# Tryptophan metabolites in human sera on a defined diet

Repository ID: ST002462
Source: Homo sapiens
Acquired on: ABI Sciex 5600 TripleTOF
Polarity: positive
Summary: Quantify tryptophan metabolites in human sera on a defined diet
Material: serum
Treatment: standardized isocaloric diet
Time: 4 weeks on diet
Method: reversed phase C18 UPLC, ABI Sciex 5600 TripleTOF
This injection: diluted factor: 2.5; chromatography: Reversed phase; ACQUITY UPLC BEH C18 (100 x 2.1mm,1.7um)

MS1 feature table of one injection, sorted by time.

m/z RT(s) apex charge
195.123 619 2.0e2 -
258.915 619 1.9e2 -
171.097 619 1.8e2 -
253.211 619 1.8e2 -
132.077 619 1.8e2 -
171.162 619 1.7e2 -
383.340 619 1.7e2 -
186.169 619 1.6e2 -
110.070 619 1.6e2 -
144.114 619 1.5e2 -
199.115 619 1.5e2 -
367.340 619 1.5e2 -
239.262 619 1.4e2 -
154.103 619 1.4e2 -
172.994 619 1.4e2 -
142.979 619 1.3e2 -
90.514 619 1.3e2 -
314.185 619 1.3e2 -
169.139 619 1.2e2 -
191.125 619 1.1e2 -
100.083 619 1.0e2 -
209.101 619 1.0e2 -
111.054 619 9.9e1 -
130.098 619 9.6e1 -
122.092 619 9.3e1 -
270.310 619 9.3e1 -
110.970 619 8.9e1 -
53.016 621 3.4e2 -
319.189 621 2.9e2 -
276.263 621 2.8e2 -
343.213 621 2.4e2 -
308.218 621 1.6e2 -
183.156 621 1.1e2 -
113.044 621 8.4e1 -
68.998 621 5.3e1 -
219.197 623 6.5e2 -
253.167 623 5.1e2 -
193.142 623 4.5e2 -
143.972 623 3.6e2 -
205.108 623 3.4e2 -
104.016 623 3.3e2 -
129.065 623 2.7e2 -
333.178 623 2.2e2 -
125.997 623 1.4e2 -
144.010 623 7.2e1 -
95.093 626 8.4e2 -
259.266 626 4.2e2 -
313.132 626 3.9e2 -
252.163 626 3.4e2 -
137.145 626 2.7e2 -
81.076 626 2.4e2 -
126.578 626 2.3e2 -
133.113 626 2.2e2 -
135.129 626 1.7e2 -
105.078 626 1.4e2 -
141.105 626 1.3e2 -
97.072 626 1.3e2 -
136.125 626 1.1e2 -
196.190 626 1.1e2 -
101.067 626 9.3e1 -
97.108 626 8.8e1 -
180.121 626 8.5e1 -
247.159 628 7.1e2 -
151.089 628 6.4e2 -
265.170 628 4.4e2 -
407.338 628 3.2e2 -
363.118 628 2.0e2 -
385.351 628 2.0e2 -
393.341 628 1.8e2 -
241.206 628 1.4e2 -
395.375 628 1.2e2 -
157.136 628 1.1e2 -
99.052 628 7.6e1 -
208.191 630 7.5e2 -
368.284 630 4.9e2 -
252.185 630 4.0e2 -
300.178 630 1.7e2 -
223.193 633 1.7e2 -
181.104 633 1.4e2 -
94.072 633 1.1e2 -
251.191 633 1.1e2 -
144.079 633 8.7e1 -
335.164 635 6.3e2 -
69.998 635 2.3e2 -
97.974 635 2.1e2 -
69.049 635 2.0e2 -
163.091 635 1.9e2 -
382.263 635 1.8e2 -
208.965 635 1.8e2 -
84.003 635 1.7e2 -
150.142 635 1.3e2 -
270.308 635 1.3e2 -
128.981 635 1.2e2 -
98.992 635 5.9e1 -
321.203 639 7.0e2 -
332.257 639 5.9e2 -
391.329 639 5.3e2 -
80.055 639 4.3e2 -
305.192 639 1.9e2 -
195.158 639 1.7e2 -
327.117 639 1.2e2 -
328.285 639 1.2e2 -
323.219 639 1.2e2 -
372.146 639 7.7e1 -
306.238 644 6.7e2 -
173.096 644 3.8e2 -
209.175 644 3.4e2 -
371.280 644 2.7e2 -
56.053 644 2.7e2 -
353.290 644 2.4e2 -
173.149 644 2.1e2 -
330.300 646 7.7e2 -
261.138 646 7.4e2 -
366.265 646 7.0e2 -
309.203 646 3.6e2 -
127.051 646 1.1e2 -
153.105 649 7.2e2 -
107.094 649 6.4e2 -
135.092 649 5.4e2 -
143.119 649 4.8e2 -
455.280 651 5.2e2 -
351.275 656 2.6e2 -
210.133 656 1.8e2 -
293.207 656 1.7e2 -
317.184 658 2.3e2 -
114.981 658 1.8e2 -
156.981 658 1.7e2 -
335.275 658 1.5e2 -
193.141 658 1.1e2 -
367.339 660 8.8e2 -
279.189 660 7.1e2 -
345.265 660 6.7e2 -
329.234 660 6.5e2 1
366.270 660 5.8e2 -
397.269 660 3.4e2 -
373.264 660 3.4e2 -
353.289 660 2.7e2 -
387.245 660 2.1e2 -
255.186 660 2.0e2 -
404.285 660 1.6e2 -
190.952 660 1.6e2 -
97.963 660 1.5e2 -
165.107 660 1.1e2 -
199.153 665 8.3e2 -
355.304 665 7.1e2 -
325.219 665 5.0e2 -
354.231 665 2.4e2 -
314.182 665 1.0e2 -
381.322 665 8.0e1 -
172.150 667 3.1e2 -
155.122 667 2.6e2 -
249.175 667 2.1e2 -
188.146 667 1.4e2 -
229.168 669 7.4e2 -
223.193 669 4.2e2 -
288.285 674 8.5e1 -
251.191 674 7.4e1 -
265.170 679 7.6e2 -
353.234 679 6.1e2 -
235.158 679 3.3e2 -
313.235 679 3.1e2 -
128.963 679 2.7e2 -
209.138 679 2.2e2 -
321.204 679 2.1e2 -
161.148 679 2.0e2 -
271.183 679 2.0e2 -
84.966 679 1.9e2 -
421.355 679 1.8e2 -
79.027 679 1.7e2 -
255.190 679 1.5e2 -
337.202 679 1.4e2 -
264.223 679 1.1e2 -
140.105 679 1.0e2 -
426.302 679 1.0e2 -
223.121 679 1.0e2 -
191.125 679 9.2e1 -
130.978 681 8.7e2 -
412.333 681 7.0e2 -
145.943 681 3.7e2 -
143.972 681 2.2e2 -
227.153 681 2.2e2 -
113.972 681 2.1e2 -
340.313 681 1.5e2 -
169.140 681 1.0e2 -
84.051 681 8.8e1 -
357.322 683 8.1e2 -
407.336 683 7.7e2 -
389.297 683 7.0e2 -
199.153 683 6.3e2 -
367.340 683 6.2e2 -
139.124 683 3.8e2 -
332.318 683 3.6e2 -
261.158 683 3.4e2 -
195.932 683 2.7e2 -
371.358 683 2.2e2 -
135.092 683 1.9e2 -
339.307 683 1.7e2 -
149.107 683 1.7e2 -
99.976 683 1.5e2 -
311.216 683 1.3e2 -
122.975 683 1.3e2 -
136.124 683 1.2e2 -
70.996 683 1.2e2 -
56.968 683 1.1e2 -
269.169 683 1.0e2 -
367.216 683 9.3e1 -
102.100 683 9.0e1 -
129.064 683 8.9e1 -
85.001 683 6.9e1 -
335.164 685 5.3e2 -
326.270 685 4.1e2 -
371.146 685 4.0e2 1
141.972 685 2.9e2 -
291.191 685 2.0e2 -
126.971 685 1.8e2 -
169.103 685 1.8e2 -
350.296 685 1.8e2 -
353.356 685 1.4e2 -
126.981 685 1.2e2 -
395.379 685 1.2e2 -
101.973 685 1.2e2 -
199.191 685 1.0e2 -
163.092 685 1.0e2 -
281.170 685 9.9e1 -
132.016 685 7.6e1 -
209.176 685 7.5e1 -
182.981 685 7.2e1 -
433.328 688 7.5e2 -
294.276 688 5.5e2 -
413.317 688 5.2e2 -
281.204 688 2.7e2 -
305.193 688 2.7e2 -
401.301 688 1.7e2 -
307.187 688 1.5e2 -
351.345 688 1.4e2 -
129.079 688 1.0e2 -
309.203 690 7.9e2 1
366.268 690 5.4e2 -
387.282 690 4.5e2 -
269.204 690 4.0e2 -
279.263 690 3.7e2 -
284.219 690 2.4e2 -
276.264 690 2.4e2 -
267.188 690 2.3e2 -
159.978 690 2.1e2 -
190.952 690 2.0e2 -
97.975 690 2.0e2 -
187.079 690 1.9e2 -
390.302 690 1.8e2 -
267.152 690 1.8e2 -
183.121 690 1.7e2 -
409.268 690 1.6e2 -
157.982 690 1.5e2 -
181.103 690 1.5e2 -
241.207 690 1.4e2 -
331.305 690 1.3e2 -
138.990 690 1.3e2 -
268.133 690 1.1e2 -
363.120 690 1.1e2 -
323.184 690 1.1e2 -
183.157 690 1.1e2 -
223.153 690 9.3e1 -
369.232 692 7.4e2 -
427.283 692 5.8e2 -
477.360 692 3.5e2 -
464.340 692 2.6e2 -
472.196 692 2.3e2 -
383.338 692 1.6e2 -
71.934 692 1.4e2 -
280.219 695 7.8e2 -
270.310 695 1.5e2 -
411.284 697 7.3e2 -
292.260 697 2.2e2 -
393.341 697 2.0e2 -
383.287 697 1.8e2 -
301.244 697 1.1e2 -
142.979 697 1.1e2 -
61.011 699 1.4e2 -
251.153 702 7.1e2 -
351.219 702 5.9e2 -
153.142 702 5.8e2 -
135.129 702 2.6e2 -
239.189 702 1.4e2 -
453.263 702 1.3e2 -
361.265 702 1.3e2 -
53.847 702 1.0e2 -
127.050 702 9.0e1 -
369.231 706 6.9e2 -
335.222 706 6.1e2 -
235.194 708 7.0e2 -
295.185 708 6.4e2 -
421.354 708 5.7e2 -
273.199 708 2.9e2 -
313.235 708 2.1e2 -
236.962 708 1.7e2 -
187.167 708 1.6e2 -
223.156 708 1.4e2 -
242.096 711 3.1e2 -
222.208 711 3.1e2 -
115.085 711 1.4e2 -
301.178 711 1.1e2 -
253.207 713 4.1e2 -
136.074 713 3.9e2 -
139.125 713 3.7e2 -
265.209 713 1.8e2 -
156.982 713 7.3e1 -
55.012 715 3.0e2 -
121.111 715 2.7e2 -
205.179 715 2.2e2 -
123.128 715 1.4e2 -
329.193 715 9.2e1 -
264.221 718 6.6e2 -
100.965 718 4.0e2 -
183.156 718 2.6e2 -
413.265 718 1.3e2 -
98.969 720 6.4e2 -
193.142 720 3.6e2 -
341.133 720 3.1e2 -
195.158 720 2.7e2 -
107.095 720 1.8e2 -
149.146 720 9.9e1 -
278.278 722 7.4e2 -
124.975 722 6.4e2 -
478.354 722 4.6e2 -
188.073 722 2.4e2 -
249.138 722 1.8e2 -
141.971 722 1.6e2 -
117.969 722 1.6e2 -
157.100 722 1.4e2 -
129.080 722 8.7e1 -
80.055 725 4.8e2 -
225.173 725 4.4e2 -
314.303 725 3.0e2 -
417.288 725 1.6e2 -
52.021 725 1.4e2 -
209.139 725 9.7e1 -
430.430 725 9.5e1 -
85.947 725 8.7e1 -
279.189 729 8.6e2 -
275.217 729 7.8e2 -
367.338 729 6.8e2 -
239.189 729 6.8e2 -
241.205 729 2.0e2 -
181.103 729 1.4e2 -
84.003 731 1.9e2 -
283.222 734 6.4e2 -
353.290 734 5.7e2 -
281.204 734 5.3e2 -
251.191 734 2.9e2 -
123.091 734 1.3e2 -
307.186 734 1.2e2 -
347.222 734 1.2e2 -
341.198 734 9.4e1 -
319.225 734 8.7e1 -
102.100 734 6.8e1 -
403.314 738 8.7e2 1
257.099 738 6.2e2 -
435.370 738 5.5e2 -
447.347 738 5.2e2 -
299.173 738 3.7e2 -
381.326 738 3.5e2 -
440.319 738 2.9e2 -
313.179 738 2.7e2 -
351.220 738 1.9e2 -
276.263 738 1.2e2 -
221.138 738 9.6e1 -
315.213 738 9.3e1 -
186.077 741 6.9e2 -
375.280 741 4.9e2 -
305.191 741 4.3e2 -
239.115 741 3.4e2 -
374.273 741 3.0e2 -
251.208 741 2.7e2 -
383.342 741 2.4e2 -
222.172 741 2.0e2 -
394.303 741 1.8e2 -
235.157 741 1.8e2 -
352.351 741 1.7e2 -
341.235 741 1.7e2 -
234.116 741 1.6e2 -
213.134 741 1.6e2 -
355.151 741 1.5e2 -
293.241 741 1.1e2 -
213.170 743 4.7e2 -
484.351 743 4.1e2 -
364.253 743 3.4e2 -
398.359 743 2.5e2 -
442.390 743 2.1e2 -
266.204 743 1.7e2 -
295.186 743 1.7e2 -
200.184 743 1.3e2 -
251.153 745 8.8e2 -
401.298 748 4.3e2 -
237.173 748 4.2e2 -
491.377 748 2.7e2 -
69.049 748 2.3e2 -
169.139 748 1.8e2 -
90.514 748 1.5e2 -
211.156 748 1.5e2 -
199.188 748 1.5e2 -
